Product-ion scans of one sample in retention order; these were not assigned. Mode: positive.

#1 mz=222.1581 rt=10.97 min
91.0480; 12.7
93.0635; 4.1
102.0413; 3.7
102.0833; 3.1
103.0503; 67.9
104.0512; 3.2
105.0668; 45.4
106.0687; 4.7
121.0621; 100.0
122.0667; 7.4
138.0899; 2.3
148.0725; 3.4

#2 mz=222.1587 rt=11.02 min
91.0475; 14.8
92.0495; 2.6
93.0625; 5.1
94.0400; 2.9
102.0410; 6.6
103.0506; 84.9
104.0521; 7.3
105.0673; 100.0
106.0675; 8.1
121.0618; 74.3
122.0711; 7.3
130.0592; 2.8
138.0869; 2.5
148.0727; 4.4

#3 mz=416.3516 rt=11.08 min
98.0889; 8.1
99.0934; 0.8
105.0636; 1.3
107.0434; 1.1
123.0904; 0.8
150.0907; 0.6
265.1088; 0.6
270.0796; 0.6
273.1298; 1.2
279.1360; 0.6
283.1965; 0.7
286.1290; 0.6
288.1129; 1.0
290.1133; 0.6
292.0654; 0.6
300.1341; 0.9
305.1295; 0.7
326.1322; 0.6
327.1324; 0.6
338.1314; 0.9
341.1558; 0.6
356.1880; 0.7
359.1302; 0.6
370.1608; 0.8
371.1316; 0.8
382.1629; 1.7
382.2903; 0.6
396.1290; 0.6
397.1382; 1.0
398.2023; 0.7
398.3500; 0.6
399.1421; 1.0
400.1674; 2.0
413.8359; 0.6
414.3320; 26.7
416.3493; 100.0

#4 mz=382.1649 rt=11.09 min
91.0468; 17.7
103.0513; 26.1
105.0677; 50.1
119.0591; 8.9
121.0654; 100.0
130.0616; 14.2
259.0913; 11.2
259.1546; 10.8
261.1014; 8.1
262.0894; 7.0
267.1022; 8.0
268.1290; 7.5
271.0853; 37.7
277.0934; 9.7
294.1116; 7.6
300.1454; 8.1
305.0972; 15.4
307.1252; 7.7
316.1931; 8.4
318.1340; 8.7
319.1478; 11.6
320.1328; 7.6
323.0843; 8.0
326.1096; 7.9
333.1167; 8.1
334.1437; 11.2
345.1222; 28.9
346.1255; 13.5
347.1127; 7.7
348.1179; 12.0
362.1829; 8.9
363.1317; 52.1
364.1366; 38.3
365.1273; 13.9
366.1583; 13.6
380.2091; 22.5

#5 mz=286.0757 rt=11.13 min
92.0553; 4.3
94.0329; 3.1
95.0002; 2.9
100.0117; 3.4
100.0677; 3.3
103.0578; 7.1
104.0458; 3.0
105.0623; 10.3
114.0880; 4.2
115.0482; 10.0
116.0490; 6.9
117.0628; 5.0
121.0706; 4.1
123.0458; 4.1
124.0485; 5.6
126.0882; 3.2
130.0483; 3.3
132.1034; 4.0
134.0504; 3.2
138.0220; 4.0
140.0454; 3.2
157.0802; 3.3
197.8718; 3.3
227.0931; 3.2
239.1971; 3.1
243.0931; 3.2
256.1059; 4.4
257.0914; 3.6
258.1162; 7.5
259.1104; 3.3
267.1688; 3.6
269.1158; 19.3
270.1015; 10.1
281.1427; 3.3
282.0953; 7.8
284.1133; 100.0

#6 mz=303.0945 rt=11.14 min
91.0462; 5.5
94.0433; 2.3
100.0719; 5.3
103.0504; 19.9
104.0553; 4.8
105.0619; 9.4
106.0891; 2.4
107.0415; 4.6
112.0298; 2.1
115.0624; 2.7
118.0706; 2.0
120.0102; 4.2
122.0797; 3.3
132.0520; 2.4
135.0903; 2.7
138.0180; 31.8
139.0390; 4.4
155.0768; 2.3
166.0860; 3.3
240.0638; 4.2
258.0749; 8.9
259.0684; 3.1
263.1169; 2.3
267.1396; 7.6
268.0621; 34.1
269.0657; 9.5
270.0543; 2.6
284.1075; 4.3
285.1014; 6.0
286.0741; 100.0
287.0733; 22.5
288.0870; 2.7
297.2222; 2.7
301.1398; 7.7

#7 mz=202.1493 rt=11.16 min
85.9870; 3.3
86.0898; 45.9
91.0550; 8.6
101.9571; 2.8
103.0560; 8.2
105.0597; 6.1
106.0386; 11.2
109.0456; 7.2
115.0421; 6.5
118.0795; 4.2
122.1061; 8.2
132.0976; 100.0
133.1091; 14.0
134.1007; 9.3

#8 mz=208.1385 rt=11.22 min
91.0466; 13.1
93.0639; 7.3
102.0451; 6.5
103.0500; 66.4
104.0537; 4.7
105.0672; 10.8
106.0751; 2.5
121.0618; 100.0
122.0629; 7.0
138.0909; 4.9

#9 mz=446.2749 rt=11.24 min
96.0397; 2.1
105.0571; 2.1
121.0553; 2.1
136.0611; 17.2
275.0952; 3.0
280.1293; 2.0
288.1007; 1.9
290.1247; 2.8
291.1865; 4.3
295.0973; 2.6
298.1101; 1.8
304.1141; 2.0
308.0706; 2.3
310.1509; 3.3
313.0882; 2.5
314.1489; 2.1
336.0813; 3.6
340.1371; 2.2
357.1119; 1.9
381.1441; 3.4
384.3276; 5.9
384.4442; 1.8
399.1103; 2.4
401.1956; 1.9
403.1839; 1.8
410.1460; 2.9
412.1375; 1.9
426.1264; 1.8
426.2511; 3.2
427.1588; 4.7
428.2337; 2.8
429.1573; 4.5
430.1461; 2.6
430.2843; 2.4
444.2583; 14.5
446.2792; 100.0

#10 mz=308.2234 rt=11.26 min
94.0587; 4.0
95.0635; 0.6
122.0571; 23.4
123.0640; 7.6
135.0623; 0.9
136.0747; 9.2
137.0813; 3.0
149.0872; 0.6
150.0945; 0.7
192.1397; 0.6
262.2142; 1.3
290.2098; 15.4
291.2119; 3.0
308.2216; 100.0

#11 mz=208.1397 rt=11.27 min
91.0472; 25.2
92.0457; 3.8
93.0590; 4.7
94.0577; 2.9
102.0439; 10.6
103.0492; 98.7
104.0538; 7.7
105.0645; 12.3
106.0720; 3.4
108.0402; 2.2
119.0434; 2.9
120.0657; 2.4
121.0630; 100.0
122.0716; 13.0
135.0961; 2.8
138.0915; 5.3

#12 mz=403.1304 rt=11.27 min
132.0959; 5.5
266.0788; 2.3
285.0995; 2.9
289.1049; 7.2
297.0947; 3.4
298.1063; 2.2
302.1236; 2.1
305.0929; 16.9
306.0914; 3.5
311.1081; 2.0
317.0856; 2.1
328.0879; 2.6
329.0916; 2.6
339.1147; 2.7
341.0908; 17.8
342.1006; 9.4
343.1013; 4.9
344.1188; 3.5
355.1013; 2.2
357.1216; 3.8
358.1159; 2.5
367.1089; 10.5
368.1045; 2.0
370.1172; 2.4
383.1631; 2.6
385.1170; 100.0
386.1188; 18.7
387.1429; 2.6

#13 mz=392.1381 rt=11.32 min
105.0539; 13.3
108.0583; 6.5
115.0525; 9.6
117.0685; 4.2
118.0636; 10.8
130.0643; 12.3
136.0527; 7.9
259.0934; 7.0
263.0787; 4.5
269.0697; 3.6
274.0679; 3.8
282.1152; 5.2
284.1313; 8.5
286.1062; 13.2
299.1072; 3.9
304.1117; 3.8
310.0906; 5.9
315.1480; 4.0
327.1664; 4.1
328.1185; 100.0
329.1272; 21.2
330.1257; 10.6
333.1205; 4.1
344.1579; 4.8
346.1277; 61.5
347.1268; 27.5
348.1123; 4.0
349.0957; 8.2
349.1920; 3.7
359.1474; 4.3
373.1501; 5.9
374.1396; 12.0
375.1395; 7.0
376.1602; 8.2
390.1900; 9.6
392.1343; 56.9

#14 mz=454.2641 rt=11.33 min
105.0679; 57.0
106.0626; 32.9
110.0586; 26.8
111.0414; 26.4
120.0803; 39.3
132.1061; 24.8
144.0478; 39.3
266.0935; 28.5
271.0850; 25.8
276.1270; 31.2
277.1115; 33.6
285.1115; 24.1
289.1076; 46.5
290.1031; 41.0
291.2537; 50.5
299.0911; 65.1
300.0832; 71.9
301.0932; 27.5
306.1395; 25.1
308.1608; 28.1
310.1769; 25.8
313.0997; 42.7
325.1540; 30.2
329.1075; 29.5
331.0954; 25.1
373.1647; 35.3
393.1239; 37.3
410.1565; 41.7
417.2307; 31.2
420.1629; 30.5
434.1278; 26.4
435.1945; 34.6
436.2488; 47.8
437.1852; 35.9
439.1560; 32.2
452.2114; 100.0

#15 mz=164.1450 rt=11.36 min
103.0503; 13.3
105.0679; 100.0
106.0700; 12.8

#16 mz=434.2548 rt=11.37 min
103.0443; 2.0
105.0679; 7.6
106.0284; 2.0
107.0747; 1.6
111.0555; 1.7
115.0695; 1.2
117.0745; 1.6
124.0389; 17.5
125.0333; 2.3
259.0929; 1.5
269.1099; 2.4
271.1191; 1.4
273.1237; 1.8
281.0965; 1.5
284.1235; 1.2
289.1161; 1.5
298.0664; 1.2
300.1308; 1.8
326.1452; 1.4
356.1614; 1.4
358.1028; 1.5
370.1666; 1.5
374.1706; 1.3
382.2528; 2.0
386.1068; 1.3
388.1296; 1.4
397.1700; 1.5
398.1265; 2.0
401.0958; 1.4
414.2080; 1.2
415.1784; 1.4
416.1764; 1.8
418.1176; 2.4
432.1460; 2.9
432.3149; 4.1
434.2511; 100.0

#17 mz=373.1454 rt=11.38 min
103.0488; 3.8
105.0687; 7.9
121.0616; 6.6
260.0648; 3.2
309.1503; 2.4
327.1447; 28.8
328.1501; 6.7
355.1398; 100.0
356.1393; 20.4
371.1521; 3.3
373.1491; 33.2

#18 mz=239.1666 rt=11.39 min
91.0367; 21.5
93.0523; 8.3
95.0431; 28.8
98.0042; 23.9
103.0530; 34.6
104.0532; 21.0
105.0632; 38.5
106.0556; 4.4
108.0468; 28.3
110.0756; 20.5
111.0383; 18.1
114.9925; 4.9
115.0467; 29.3
116.0424; 12.2
120.0325; 23.4
127.9851; 8.8
129.0586; 24.4
131.0930; 20.5
138.0371; 27.3
150.0551; 21.9
154.0725; 100.0
155.0782; 20.5
156.0768; 22.4
167.0980; 13.7
181.1105; 18.1
182.0851; 46.3
196.0927; 20.5
211.0872; 19.0

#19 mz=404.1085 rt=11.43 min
105.0658; 90.3
106.0664; 17.2
115.0683; 17.1
129.9988; 15.8
136.0624; 24.0
258.0686; 16.3
261.1036; 18.9
268.0852; 34.5
272.1059; 23.1
288.1201; 15.2
294.1127; 14.1
296.1351; 18.7
300.0938; 16.9
301.1092; 17.8
307.0792; 15.6
307.1953; 14.9
308.1005; 15.6
321.2272; 33.6
326.0839; 16.0
339.2252; 32.5
341.1018; 18.7
344.1569; 18.3
349.2226; 39.3
357.1542; 22.4
367.1038; 16.3
367.2301; 25.7
368.2097; 17.6
369.1084; 16.7
370.1021; 100.0
384.2147; 22.0
385.1214; 86.4
385.2281; 55.8
386.1245; 48.4
387.2463; 24.2
388.1167; 30.1
402.2362; 50.1

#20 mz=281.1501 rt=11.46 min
92.0389; 2.4
94.0564; 3.2
103.0512; 10.1
104.0444; 2.9
105.0719; 6.4
106.0838; 3.0
107.0653; 2.5
108.0629; 2.6
115.0559; 2.9
119.0222; 2.4
120.0722; 2.9
130.0643; 6.6
131.0466; 2.4
133.0817; 2.2
134.0755; 4.2
145.0770; 4.8
147.0825; 2.7
262.0954; 2.3
263.1340; 100.0
264.0435; 2.6
264.1392; 20.6
265.1361; 5.8
279.1899; 2.4

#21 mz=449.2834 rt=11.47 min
105.0701; 2.6
126.0932; 2.0
136.0609; 4.8
249.0978; 2.4
261.1055; 2.0
263.1289; 2.4
264.1256; 3.1
277.1305; 3.7
278.1436; 2.5
284.0982; 2.0
285.1448; 2.6
286.0791; 2.0
287.0994; 3.4
288.1227; 2.0
301.1381; 2.0
318.1127; 3.8
319.1720; 6.2
320.1822; 4.6
333.1997; 5.6
335.1868; 1.9
343.1677; 1.9
349.7715; 1.6
377.2196; 1.7
383.1372; 3.4
391.1793; 1.8
403.1600; 2.6
403.2741; 3.3
430.2144; 2.0
431.1548; 1.7
431.2689; 7.9
432.2750; 3.0
433.1764; 3.0
434.1780; 2.0
446.2720; 1.9
447.2658; 13.3
449.2778; 100.0

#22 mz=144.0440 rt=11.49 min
105.0691; 18.4
112.0133; 100.0
113.0267; 77.5
114.0265; 25.9
115.0974; 8.8
126.0300; 49.7

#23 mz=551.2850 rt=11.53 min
105.0662; 18.4
108.0750; 10.4
115.0520; 10.5
259.0846; 10.5
268.1024; 12.2
271.0925; 12.5
284.1661; 13.2
285.1271; 10.0
296.1423; 14.2
312.1336; 12.5
316.1145; 15.1
319.0916; 11.1
340.1318; 15.7
344.1464; 22.2
346.1388; 13.5
350.1510; 15.4
369.1204; 12.5
378.1373; 10.5
410.2109; 17.2
413.1498; 11.2
414.1803; 22.2
415.2107; 10.1
419.2207; 11.5
426.1872; 11.9
438.1949; 83.7
439.2006; 15.1
460.2898; 10.4
477.1615; 11.4
523.2857; 100.0
524.2834; 27.9
525.2973; 10.7
533.1814; 15.4
535.2134; 17.8
536.2645; 13.0
548.2322; 12.6
549.2344; 21.0

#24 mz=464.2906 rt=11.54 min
124.0745; 5.4
130.0630; 6.7
136.0607; 31.1
137.0538; 7.0
267.0725; 6.5
269.0997; 8.7
285.0866; 7.2
293.2059; 10.5
294.1727; 6.6
299.1363; 6.3
300.1381; 6.2
301.1302; 10.5
302.1330; 6.6
304.1207; 5.4
305.1795; 7.1
307.0949; 5.8
318.1481; 7.0
319.1719; 5.6
323.1449; 7.4
331.1284; 7.0
350.0699; 7.8
375.1900; 7.1
386.1642; 5.6
389.1501; 6.5
390.1052; 6.3
392.1184; 5.6
418.1647; 13.7
429.1563; 7.5
444.2730; 12.3
445.2440; 8.2
446.1242; 7.0
446.2748; 8.8
447.1459; 9.5
448.2095; 10.8
449.3233; 6.2
462.2629; 100.0

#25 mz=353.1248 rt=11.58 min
103.0502; 5.7
105.0421; 14.2
289.1067; 8.0
290.1131; 2.2
307.1188; 100.0
308.1220; 19.6
309.1266; 2.3
353.1249; 21.2

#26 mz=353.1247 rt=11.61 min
103.0516; 3.9
105.0433; 10.8
132.0506; 3.9
178.0562; 2.1
289.1083; 6.7
307.1177; 100.0
308.1198; 20.7
353.1274; 26.2

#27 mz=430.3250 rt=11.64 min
95.0737; 1.7
103.0566; 1.7
105.0675; 5.6
109.0919; 2.5
132.0358; 1.7
263.0727; 2.0
267.1363; 1.8
268.1375; 1.5
271.1167; 2.1
279.1085; 3.4
291.1183; 2.1
293.2112; 3.5
294.1161; 2.1
295.1569; 2.1
296.1140; 2.2
300.1040; 1.9
302.2528; 3.0
303.1375; 2.5
304.1465; 1.5
306.1280; 1.7
316.1619; 1.6
341.0934; 1.9
375.1164; 1.6
384.1678; 2.6
385.1425; 2.0
387.1960; 1.7
410.1887; 2.9
412.2050; 4.0
412.3127; 2.4
413.1438; 2.2
413.3122; 2.0
414.1982; 4.0
414.3206; 3.0
415.1737; 1.9
428.2520; 28.5
430.3235; 100.0

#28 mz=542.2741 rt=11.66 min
103.0431; 1.5
105.0706; 2.0
130.0821; 1.5
268.1174; 1.8
275.0990; 1.9
276.1260; 1.5
280.1060; 1.8
282.1138; 2.2
292.0976; 1.6
302.0977; 1.4
317.1312; 1.4
325.1660; 1.8
329.1450; 2.3
341.1427; 3.7
342.1805; 1.6
343.1687; 1.7
344.1637; 1.5
347.2026; 1.5
352.1403; 1.5
362.0849; 1.6
381.1245; 1.5
390.1515; 1.6
408.1730; 1.5
409.0941; 3.0
417.2483; 2.5
421.1122; 1.4
436.1788; 2.4
454.2570; 2.0
478.2405; 1.6
506.2481; 1.6
524.2584; 4.0
525.2153; 2.9
526.2256; 2.1
539.2527; 1.7
540.2733; 5.4
542.2743; 100.0

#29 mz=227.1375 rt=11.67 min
89.0614; 7.9
91.0400; 11.3
94.0621; 7.1
95.0057; 100.0
103.0421; 14.2
105.0607; 7.9
107.0453; 15.2
109.0120; 6.5
111.0649; 7.1
112.0615; 4.2
115.0387; 8.8
121.0626; 11.7
122.0768; 10.4
130.0942; 5.6
141.0552; 3.3
179.1089; 7.3
211.0377; 2.5
215.0873; 7.1

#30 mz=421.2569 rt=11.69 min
91.0527; 7.6
97.0303; 6.3
107.0459; 6.6
109.0960; 6.4
123.0344; 5.6
136.0540; 5.3
286.0938; 8.1
289.1047; 5.2
301.1517; 6.4
306.1235; 6.6
315.0881; 6.4
315.1872; 7.9
320.0981; 7.5
345.1215; 6.3
346.1608; 5.4
349.2105; 8.8
356.1273; 5.8
359.1492; 11.7
363.1423; 6.2
365.1353; 5.3
367.2372; 8.9
369.2511; 5.7
374.2944; 5.7
375.1068; 7.1
376.1845; 9.0
378.1559; 7.1
384.1297; 6.7
385.2304; 15.4
386.2317; 7.3
387.1130; 5.5
402.1690; 7.4
403.2396; 37.4
404.2521; 6.4
419.1394; 23.9
419.2796; 13.1
421.2509; 100.0

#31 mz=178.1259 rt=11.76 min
103.0508; 34.9
104.0555; 3.6
105.0674; 100.0
106.0702; 27.0
122.0932; 9.8

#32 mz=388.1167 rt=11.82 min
97.0573; 3.8
103.0527; 12.7
104.0470; 3.5
105.0670; 52.9
106.0775; 7.6
108.0697; 3.8
109.0255; 4.9
111.0733; 3.3
120.0875; 3.6
122.0358; 3.3
147.0905; 4.1
251.0639; 3.8
257.0821; 3.3
266.0893; 4.4
270.0839; 6.7
271.1042; 3.5
280.1336; 4.9
296.0872; 4.1
312.0981; 6.2
326.1166; 6.3
328.1069; 3.5
330.0885; 6.2
340.1508; 11.9
341.1390; 3.4
342.1309; 14.7
344.1005; 4.9
350.1331; 9.8
353.0743; 4.4
353.2251; 5.6
368.1508; 29.0
369.1572; 5.9
370.1252; 9.4
371.0871; 5.3
372.1655; 4.2
386.1639; 7.7
388.1202; 100.0

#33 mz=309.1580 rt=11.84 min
91.0411; 1.0
94.0231; 20.7
102.0371; 1.3
103.0520; 2.3
104.0430; 1.4
105.0618; 3.3
106.0670; 2.1
107.0936; 1.2
108.0524; 1.0
113.0295; 1.4
117.0488; 1.7
118.0549; 1.2
119.0493; 1.2
120.0806; 2.4
121.0141; 1.1
121.0602; 1.1
121.1036; 1.3
130.0561; 1.1
136.0758; 1.9
147.0370; 1.8
149.1023; 1.1
166.0856; 1.9
255.2646; 1.6
264.0615; 1.0
275.0760; 1.7
276.0393; 2.6
279.0858; 1.0
283.0879; 1.7
284.1177; 1.3
290.2113; 2.8
291.0873; 1.7
291.2074; 1.3
292.2234; 1.0
293.1231; 1.9
307.0889; 1.7
309.1562; 100.0

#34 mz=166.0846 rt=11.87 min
103.0479; 16.5
104.0554; 2.5
105.0671; 100.0
106.0703; 21.6
120.0823; 3.4

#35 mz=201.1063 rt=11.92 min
88.9453; 5.2
91.0449; 32.8
96.0789; 18.8
98.0038; 14.1
103.0626; 35.9
104.0453; 34.4
105.0574; 100.0
107.0440; 39.1
113.0633; 25.5
115.0545; 69.3
116.0745; 14.1
117.0579; 56.2
118.0304; 20.8
119.0454; 93.8
120.0406; 32.3
123.0775; 15.1
126.0332; 43.2
128.0622; 60.9
129.0489; 19.3
130.0712; 22.9
131.0505; 27.1
133.0499; 19.3
137.8194; 8.3
143.0385; 18.2
156.0743; 6.2
158.0642; 4.7
201.1038; 16.7

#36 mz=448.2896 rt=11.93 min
95.0743; 0.8
103.0479; 0.8
105.0632; 4.2
108.0837; 0.6
109.0850; 1.4
119.0354; 1.0
120.0799; 2.2
131.0783; 0.7
136.0625; 18.7
137.0683; 0.9
271.1079; 0.9
275.1937; 1.2
278.1074; 0.7
283.1587; 1.0
284.1400; 0.7
293.2097; 2.5
294.2155; 2.2
298.1214; 0.6
304.0943; 1.0
311.2132; 2.0
313.1530; 0.9
315.0943; 0.9
327.1373; 0.6
329.1172; 0.7
331.1258; 0.7
373.1042; 0.6
405.1934; 0.8
412.2904; 1.1
413.2902; 0.7
428.2526; 2.2
429.1771; 1.0
430.2651; 0.7
432.1126; 1.1
433.1266; 0.9
446.2737; 31.2
448.2893; 100.0

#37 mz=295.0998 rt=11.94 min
95.0098; 4.2
99.9729; 2.7
102.0405; 3.3
103.0494; 5.9
104.0538; 3.1
105.0643; 18.6
110.0611; 3.6
112.0424; 3.1
114.1084; 2.2
116.0977; 3.9
122.0948; 5.2
130.0673; 3.3
131.0909; 2.1
136.0710; 4.9
138.0621; 2.3
140.0339; 4.8
144.0199; 2.1
150.1806; 3.3
167.0693; 11.4
174.1097; 2.6
249.0936; 2.5
250.1196; 3.3
252.1169; 2.7
265.0457; 2.9
266.1722; 3.1
267.0851; 2.5
267.1725; 5.2
276.0314; 21.0
276.9377; 2.7
277.0944; 100.0
278.0912; 15.9
279.0988; 4.7
279.1989; 2.7
281.1080; 3.4
282.1056; 3.5
293.2118; 2.5

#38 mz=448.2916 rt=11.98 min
94.0552; 0.9
95.0428; 1.4
105.0671; 6.4
107.0871; 1.0
119.0402; 0.9
120.0866; 1.3
136.0610; 18.5
137.0504; 2.1
268.1396; 0.9
271.0547; 2.0
272.1228; 1.2
275.1892; 1.2
287.1150; 1.0
293.2112; 2.3
294.3390; 1.1
295.1992; 1.0
311.2232; 1.8
315.0739; 0.9
316.0957; 1.3
317.0880; 1.1
330.0485; 0.9
331.1198; 0.9
358.1683; 1.4
388.1096; 0.9
412.2882; 1.7
415.1539; 1.1
429.1279; 1.0
429.2712; 0.9
430.1519; 1.1
430.2861; 2.4
431.1237; 2.5
431.2652; 1.7
432.1316; 1.8
433.1031; 1.1
446.2706; 28.5
448.2885; 100.0

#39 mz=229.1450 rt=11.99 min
91.0472; 2.2
94.0600; 4.5
95.0560; 6.8
96.0696; 5.6
103.0560; 4.1
107.0475; 100.0
108.0559; 10.6
121.0740; 55.4
122.0806; 47.7
123.0849; 22.7
124.0936; 5.0
130.0657; 3.3
142.0586; 2.2

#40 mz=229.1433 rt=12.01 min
94.0623; 2.5
95.0688; 3.9
96.0611; 4.1
103.0482; 5.9
106.0522; 2.4
107.0477; 100.0
108.0520; 8.6
115.0442; 3.4
121.0710; 32.6
122.0794; 42.0
123.0884; 17.0
128.0484; 2.0
229.1452; 3.2

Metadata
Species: Niallia circulans
MS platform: micrOTOF-Q II
Preparation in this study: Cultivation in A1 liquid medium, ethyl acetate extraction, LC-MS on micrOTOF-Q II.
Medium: A1 liquid medium
Extract: ethyl acetate
Material: culture extract
Dataset: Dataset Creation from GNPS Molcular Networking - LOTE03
